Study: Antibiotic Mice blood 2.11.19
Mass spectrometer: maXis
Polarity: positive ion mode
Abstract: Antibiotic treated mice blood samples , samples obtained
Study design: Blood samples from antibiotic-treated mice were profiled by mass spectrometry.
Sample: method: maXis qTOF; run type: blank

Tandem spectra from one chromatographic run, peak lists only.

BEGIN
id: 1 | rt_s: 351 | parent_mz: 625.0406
      mass    rel_int
  287.9464       0.01
  289.9420       0.01
  290.9243       0.01
  291.9397       0.01
  311.9498       0.01
  331.9524       0.02
  351.9613       0.02
  393.9738       0.03
  394.9737       0.01
  413.9743       0.03
  415.9683       0.03
  455.9878       0.02
  457.9825       0.01
  475.9967       0.03
  477.9920       0.06
  478.9814       0.01
  540.0070       0.13
  541.0078       0.04
  558.0120       0.05
  559.0185       0.01
  621.8745       0.01
  622.0276       1.00
  623.0317       0.24
END

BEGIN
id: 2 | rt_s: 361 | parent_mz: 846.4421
      mass    rel_int
  108.0892       0.05
  119.0849       1.00
  120.0908       0.15
  129.0551       0.05
  129.0985       0.05
  135.0803       0.32
  147.0641       0.10
  183.1453       0.07
  185.1750       0.05
  191.0836       0.05
  203.0563       0.05
  211.1343       0.06
  217.0747       0.05
  228.1767       0.07
  246.1393       0.06
  256.1341       0.06
  263.1310       0.06
  281.1397       0.31
  282.1461       0.08
  415.2140       0.65
  416.2112       0.19
  417.2261       0.07
  437.1447       0.05
  437.2037       0.06
  527.9941       0.05
  564.2985       0.05
  605.3363       0.05
  664.1143       0.05
END

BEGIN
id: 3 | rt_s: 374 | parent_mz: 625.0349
      mass    rel_int
  245.9387       0.01
  331.9482       0.01
  351.9622       0.02
  353.9525       0.01
  373.9629       0.01
  393.9697       0.04
  413.9756       0.02
  415.9669       0.02
  455.9877       0.03
  457.9743       0.01
  475.9949       0.03
  477.9882       0.05
  540.0023       0.16
  541.0060       0.03
  558.0125       0.04
  559.0181       0.01
  622.0289       1.00
  623.0315       0.27
END

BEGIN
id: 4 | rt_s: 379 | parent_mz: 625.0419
      mass    rel_int
  125.9915       0.01
  288.9304       0.01
  331.9501       0.02
  351.9573       0.01
  353.9512       0.01
  393.9718       0.04
  411.9817       0.01
  413.9790       0.02
  415.9695       0.02
  455.9843       0.02
  475.9912       0.04
  477.9875       0.06
  540.0117       0.12
  541.0036       0.03
  558.0162       0.04
  622.0287       1.00
  622.9324       0.01
  622.9720       0.01
  623.0331       0.26
END

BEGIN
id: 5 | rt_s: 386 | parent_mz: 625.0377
      mass    rel_int
  245.9343       0.02
  269.9370       0.01
  289.9412       0.02
  309.9526       0.01
  329.9592       0.01
  331.9562       0.03
  351.9549       0.02
  393.9672       0.04
  395.9633       0.01
  413.9762       0.04
  415.9729       0.03
  455.9868       0.03
  457.9750       0.01
  475.9958       0.05
  477.0036       0.01
  477.9895       0.06
  479.0008       0.01
  493.9932       0.01
  540.0082       0.16
  541.0135       0.03
  558.0177       0.05
  559.0208       0.02
  622.0284       1.00
  623.0328       0.27
END

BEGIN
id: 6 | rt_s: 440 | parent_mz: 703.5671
      mass    rel_int
  141.1254       0.03
  143.0855       0.03
  184.0741       1.00
  185.0750       0.12
  200.1111       0.04
  251.0321       0.04
  279.2686       0.03
  339.2896       0.14
  365.2922       0.04
  503.9629       0.03
END

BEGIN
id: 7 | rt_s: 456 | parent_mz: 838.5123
      mass    rel_int
  148.1136       0.05
  184.0740       1.00
  185.0786       0.19
  205.1170       0.04
  218.1989       0.05
  267.2802       0.06
  339.2142       0.05
  342.3177       0.05
  385.2734       0.04
  398.2528       0.05
  601.5091       0.04
  651.5375       0.11
  651.5907       0.06
  653.5433       0.10
  655.5762       0.06
  753.6107       0.05
  807.5931       0.05
  835.6512       0.07
END

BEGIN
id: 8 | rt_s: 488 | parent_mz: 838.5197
      mass    rel_int
   79.0537       0.04
   98.9867       0.03
  125.0030       0.03
  125.1301       0.03
  145.0982       0.03
  184.0748       1.00
  185.0812       0.08
  186.0740       0.08
  207.0508       0.03
  223.1555       0.04
  242.0605       0.03
  258.0862       0.03
  324.0171       0.03
  387.2949       0.03
  575.5007       0.03
  576.4981       0.04
  651.5303       0.13
  652.5326       0.04
  653.5410       0.05
  721.4700       0.05
  722.4779       0.04
  780.5447       0.15
  781.5479       0.04
END

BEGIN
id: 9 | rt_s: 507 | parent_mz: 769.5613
      mass    rel_int
  125.0066       0.03
  146.9788       0.07
  184.0722       1.00
  186.0786       0.02
  198.0865       0.03
  203.1867       0.02
  341.2395       0.02
  482.3066       0.03
  535.5134       0.03
  624.5144       0.03
  626.5356       0.03
  627.5325       0.11
  628.5499       0.06
  629.5502       0.04
  758.5704       0.06
  759.5665       0.03
  759.6133       0.03
END

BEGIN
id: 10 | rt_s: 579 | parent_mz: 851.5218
      mass    rel_int
  148.1317       0.06
  184.0724       0.26
  201.1987       0.06
  208.0012       0.07
  265.9886       0.07
  268.0049       0.40
  269.0019       0.07
  283.9984       1.00
  285.0040       0.08
  286.0015       0.11
  302.0609       0.04
  305.9776       0.14
  322.0150       0.10
  324.0234       0.06
  351.1287       0.04
  373.0766       0.05
  425.2130       0.05
  432.1417       0.05
  465.1806       0.04
  469.1452       0.05
  549.4761       0.06
  550.4934       0.04
  551.4671       0.06
  551.5056       0.08
  552.5159       0.07
  578.2565       0.10
  579.2584       0.06
  671.5208       0.05
END

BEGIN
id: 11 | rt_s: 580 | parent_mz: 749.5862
      mass    rel_int
  121.1034       0.06
  184.0727       1.00
  185.0786       0.11
  279.2666       0.03
  313.2758       0.04
  359.2679       0.03
  389.3108       0.10
  605.5323       0.03
  619.4634       0.03
  747.6132       0.03
END

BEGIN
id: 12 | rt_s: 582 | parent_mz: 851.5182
      mass    rel_int
  117.0682       0.05
  184.0735       0.32
  211.2213       0.07
  262.9392       0.10
  267.9554       0.08
  268.0058       0.53
  269.0039       0.10
  270.0059       0.10
  281.9951       0.12
  283.9977       1.00
  285.0056       0.22
  285.9958       0.12
  295.2634       0.06
  295.9805       0.06
  305.9743       0.14
  313.2359       0.06
  322.0088       0.16
  324.0287       0.06
  355.0669       0.10
  504.2334       0.06
  520.2142       0.06
  522.2390       0.06
  550.4994       0.06
  551.5043       0.20
  560.2501       0.06
  578.2466       0.05
  834.4873       0.11
  835.5078       0.05
END
